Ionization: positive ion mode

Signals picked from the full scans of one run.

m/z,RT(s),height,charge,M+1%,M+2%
493.288,727,8.1e0,-,-,-
148.974,727,5.8e0,-,-,-
113.020,729,3.8e1,-,-,-
128.956,729,1.9e1,-,-,-
102.506,729,1.0e1,-,-,-
108.963,729,6.1e0,-,-,-
154.976,729,5.1e1,-,-,-
143.966,729,4.2e1,-,-,-
101.075,729,2.6e1,-,-,-
241.879,729,2.1e1,-,-,-
102.513,729,1.0e1,-,-,-
109.024,729,7.1e0,-,-,-
145.964,730,1.5e1,-,-,-
141.966,731,8.0e1,-,-,-
140.992,731,3.0e1,-,-,-
178.988,731,8.1e0,-,-,-
140.957,731,2.8e1,-,-,-
497.344,731,2.6e1,-,-,-
100.511,732,5.2e1,-,-,-
114.021,732,1.4e1,-,-,-
335.264,732,1.7e1,-,-,-
196.008,733,3.0e1,-,-,-
186.976,734,9.1e1,-,-,-
139.994,734,3.4e1,-,-,-
101.076,735,3.0e1,-,-,-
144.983,735,1.3e1,-,-,-
108.022,735,9.1e0,-,-,-
112.523,735,4.0e1,-,-,-
115.982,736,7.5e0,-,-,-
110.533,736,6.1e0,-,-,-
182.974,737,9.0e1,-,-,-
145.956,737,2.1e1,-,-,-
101.508,737,7.1e0,-,-,-
100.014,737,1.5e1,-,-,-
187.958,738,1.1e1,-,-,-
371.256,738,1.5e1,-,-,-
496.339,739,6.6e1,-,-,-
143.971,739,5.8e1,-,-,-
100.515,739,4.8e1,-,-,-
111.525,740,6.9e1,-,-,-
108.026,740,1.2e1,-,-,-
187.988,740,1.1e1,-,-,-
125.959,740,1.0e1,-,-,-
154.974,741,5.9e1,-,-,-
113.019,741,3.5e1,-,-,-
258.894,741,9.1e0,-,-,-
159.976,741,1.0e1,-,-,-
169.982,741,1.0e1,-,-,-
140.954,742,1.9e1,-,-,-
126.976,742,1.8e1,-,-,-
110.526,742,1.7e1,-,-,-
172.994,742,1.2e1,-,-,-
449.266,742,6.3e0,-,-,-
109.019,742,4.1e0,-,-,-
223.993,743,7.2e1,-,-,-
139.985,743,3.1e1,-,-,-
160.968,744,4.1e0,-,-,-
243.891,744,2.0e1,-,-,-
371.289,744,1.6e1,-,-,-
282.918,745,8.1e0,-,-,-
101.507,745,7.1e0,-,-,-
143.963,745,5.3e1,-,-,-
102.520,745,9.1e0,-,-,-
110.023,746,6.8e1,-,-,-
140.959,746,2.8e1,-,-,-
154.980,747,5.7e1,-,-,-
111.521,747,5.0e1,-,-,-
193.004,748,8.1e0,-,-,-
115.970,749,1.7e1,-,-,-
109.526,750,6.1e0,-,-,-
115.961,750,1.1e1,-,-,-
139.021,750,1.1e1,-,-,-
159.971,750,8.5e0,-,-,-
126.974,751,2.3e1,-,-,-
141.968,752,8.5e1,-,-,-
151.982,752,1.1e1,-,-,-
110.019,753,5.1e1,-,-,-
113.022,753,3.9e1,-,-,-
113.964,753,2.6e1,-,-,-
145.953,753,1.8e1,-,-,-
102.031,754,1.4e1,-,-,-
274.874,754,9.9e0,-,-,-
108.020,754,9.1e0,-,-,-
130.012,754,8.2e0,-,-,-
193.011,755,9.1e0,-,-,-
140.954,755,2.3e1,-,-,-
473.360,756,3.2e1,-,-,-
154.970,756,4.8e1,-,-,-
142.990,756,1.6e1,-,-,-
112.522,757,3.6e1,-,-,-
128.958,757,1.7e1,-,-,-
147.969,758,1.2e1,-,-,-
139.986,758,4.4e1,-,-,-
167.011,758,8.2e0,-,-,-
429.283,759,1.3e1,-,-,-
113.021,760,4.1e1,-,-,-
183.993,760,1.1e1,-,-,-
279.156,760,8.1e0,-,-,-
111.919,761,6.1e0,-,-,-
140.954,761,2.9e1,-,-,-
119.007,761,5.8e0,-,-,-
158.009,763,2.5e1,-,-,-
108.023,763,1.3e1,-,-,-
101.512,763,8.8e0,-,-,-
126.972,763,1.3e1,-,-,-
143.963,764,5.0e1,-,-,-
159.964,764,1.0e1,-,-,-
141.969,765,8.1e1,-,-,-
101.076,765,2.7e1,-,-,-
142.988,765,1.6e1,-,-,-
141.000,766,4.2e1,-,-,-
143.969,767,5.8e1,-,-,-
195.996,767,3.9e1,-,-,-
225.000,767,2.9e1,-,-,-
102.038,767,1.6e1,-,-,-
354.925,767,1.1e1,-,-,-
110.018,768,4.9e1,-,-,-
101.509,768,8.1e0,-,-,-
139.989,769,4.3e1,-,-,-
113.969,769,1.9e1,-,-,-
111.527,770,7.0e1,-,-,-
183.972,770,1.4e1,-,-,-
223.993,771,8.2e1,-,-,-
130.976,771,1.9e1,-,-,-
119.014,771,8.1e0,-,-,-
141.964,772,7.1e1,-,-,-
115.967,772,1.1e1,-,-,-
141.001,772,3.7e1,-,-,-
155.970,772,9.4e0,-,-,-
140.951,773,2.4e1,-,-,-
126.974,773,1.6e1,-,-,-
165.984,773,3.3e1,-,-,-
113.021,774,3.4e1,-,-,-
108.022,774,1.3e1,-,-,-
158.965,775,7.4e1,-,-,-
154.976,775,6.6e1,-,-,-
113.963,775,1.5e1,-,-,-
407.382,775,5.1e0,-,-,-
181.978,775,5.1e0,-,-,-
112.521,777,4.2e1,-,-,-
108.961,777,1.0e1,-,-,-
113.971,778,2.3e1,-,-,-
100.012,778,1.8e1,-,-,-
119.012,778,9.1e0,-,-,-
125.972,778,1.5e1,-,-,-
102.040,778,1.0e1,-,-,-
149.952,779,1.1e1,-,-,-
169.977,779,8.1e0,-,-,-
363.330,779,5.1e0,-,-,-
250.909,779,4.1e0,-,-,-
141.007,779,4.0e1,-,-,-
284.909,779,2.0e1,-,-,-
193.004,779,5.9e0,-,-,-
143.969,780,5.7e1,-,-,-
151.981,780,1.5e1,-,-,-
129.032,781,6.1e0,-,-,-
172.984,781,1.8e1,-,-,-
186.005,781,1.5e1,-,-,-
100.015,783,1.4e1,-,-,-
100.512,784,5.8e1,-,-,-
115.970,784,1.4e1,-,-,-
101.516,784,1.3e1,-,-,-
286.903,784,1.1e1,-,-,-
196.001,785,3.3e1,-,-,-
552.550,786,8.1e0,-,-,-
436.405,786,7.1e0,-,-,-
130.970,787,1.2e1,-,-,-
126.974,788,1.7e1,-,-,-
531.401,788,2.4e1,-,-,-
144.988,788,2.1e1,-,-,-
100.024,789,1.0e1,-,-,-
140.951,790,1.7e1,-,-,-
143.966,790,6.3e1,-,-,-
142.990,791,1.8e1,-,-,-
110.517,791,1.1e1,-,-,-
113.018,791,4.4e1,-,-,-
147.961,792,7.4e0,-,-,-
113.521,792,6.1e0,-,-,-
314.910,792,6.1e0,-,-,-
102.030,792,9.7e0,-,-,-
108.963,793,9.1e0,-,-,-
172.995,794,1.1e1,-,-,-
154.973,794,6.2e1,-,-,-
241.882,794,2.6e1,-,-,-
137.967,795,1.5e1,-,-,-
582.645,795,7.1e0,-,-,-
101.511,795,1.3e1,-,-,-
149.948,796,7.5e0,-,-,-
110.020,796,5.4e1,-,-,-
139.993,796,5.1e1,-,-,-
149.997,796,1.0e1,-,-,-
146.968,796,6.1e0,-,-,-
125.966,798,2.0e1,-,-,-
108.021,798,1.4e1,-,-,-
158.968,799,7.2e1,-,-,-
100.512,799,7.4e1,-,-,-
196.001,800,3.9e1,-,-,-
114.021,800,1.7e1,-,-,-
137.970,800,1.2e1,-,-,-
354.970,801,1.0e1,-,-,-
